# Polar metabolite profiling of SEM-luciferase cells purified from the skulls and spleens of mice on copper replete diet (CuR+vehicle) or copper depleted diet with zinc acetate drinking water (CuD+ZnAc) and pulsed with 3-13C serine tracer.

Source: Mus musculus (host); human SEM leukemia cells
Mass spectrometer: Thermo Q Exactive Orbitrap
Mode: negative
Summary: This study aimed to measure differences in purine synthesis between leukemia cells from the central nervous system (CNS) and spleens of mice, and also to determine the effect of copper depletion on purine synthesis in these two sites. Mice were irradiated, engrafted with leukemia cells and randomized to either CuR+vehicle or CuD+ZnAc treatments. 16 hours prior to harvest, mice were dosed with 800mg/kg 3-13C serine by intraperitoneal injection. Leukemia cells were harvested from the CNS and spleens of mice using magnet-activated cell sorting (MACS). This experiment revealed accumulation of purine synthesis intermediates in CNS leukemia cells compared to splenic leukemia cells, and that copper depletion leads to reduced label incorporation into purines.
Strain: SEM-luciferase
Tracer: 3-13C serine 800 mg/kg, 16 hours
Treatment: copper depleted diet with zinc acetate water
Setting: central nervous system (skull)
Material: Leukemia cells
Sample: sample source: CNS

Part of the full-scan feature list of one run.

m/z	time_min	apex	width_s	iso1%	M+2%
140.056	9.67	9.1e5	15	-	-
254.699	9.67	6.1e5	15	-	-
118.999	9.67	5.5e5	16	-	-
149.028	9.67	5.3e5	9	-	-
370.017	9.67	4.8e5	7	-	-
154.051	9.67	4.6e5	41	-	-
219.052	9.67	4.5e5	9	-	-
184.062	9.67	4.3e5	24	-	-
140.023	9.67	4.1e5	18	-	-
278.061	9.67	3.3e5	17	-	-
465.102	9.67	2.8e5	9	-	-
223.026	9.67	2.7e5	20	-	-
943.092	9.69	1.6e6	7	-	-
285.026	9.69	4.4e5	7	-	-
180.005	9.69	3.9e5	11	-	-
83.025	9.69	3.4e5	9	-	-
459.907	9.69	3.3e5	26	-	-
259.047	9.69	3.2e5	17	-	-
200.021	9.69	3.0e5	8	-	-
225.041	9.69	3.0e5	9	-	-
661.050	9.71	4.4e6	7	12	-
802.071	9.71	3.5e6	7	18	-
399.044	9.71	1.0e6	10	-	-
727.058	9.71	7.5e5	6	-	-
175.033	9.71	6.5e5	17	-	-
868.079	9.71	6.1e5	6	-	-
228.997	9.71	5.7e5	11	-	-
683.032	9.71	5.1e5	5	-	-
178.993	9.71	4.8e5	51	-	-
586.038	9.71	4.4e5	6	-	-
127.999	9.71	3.4e5	15	-	-
759.030	9.73	4.6e6	6	12	-
520.029	9.73	2.7e6	8	-	-
900.049	9.73	1.8e6	6	-	-
400.991	9.73	1.8e6	8	-	-
231.028	9.73	9.6e5	13	-	-
415.038	9.73	9.4e5	10	-	-
197.997	9.73	8.0e5	7	-	-
542.010	9.73	5.2e5	6	-	-
505.065	9.73	4.3e5	21	-	-
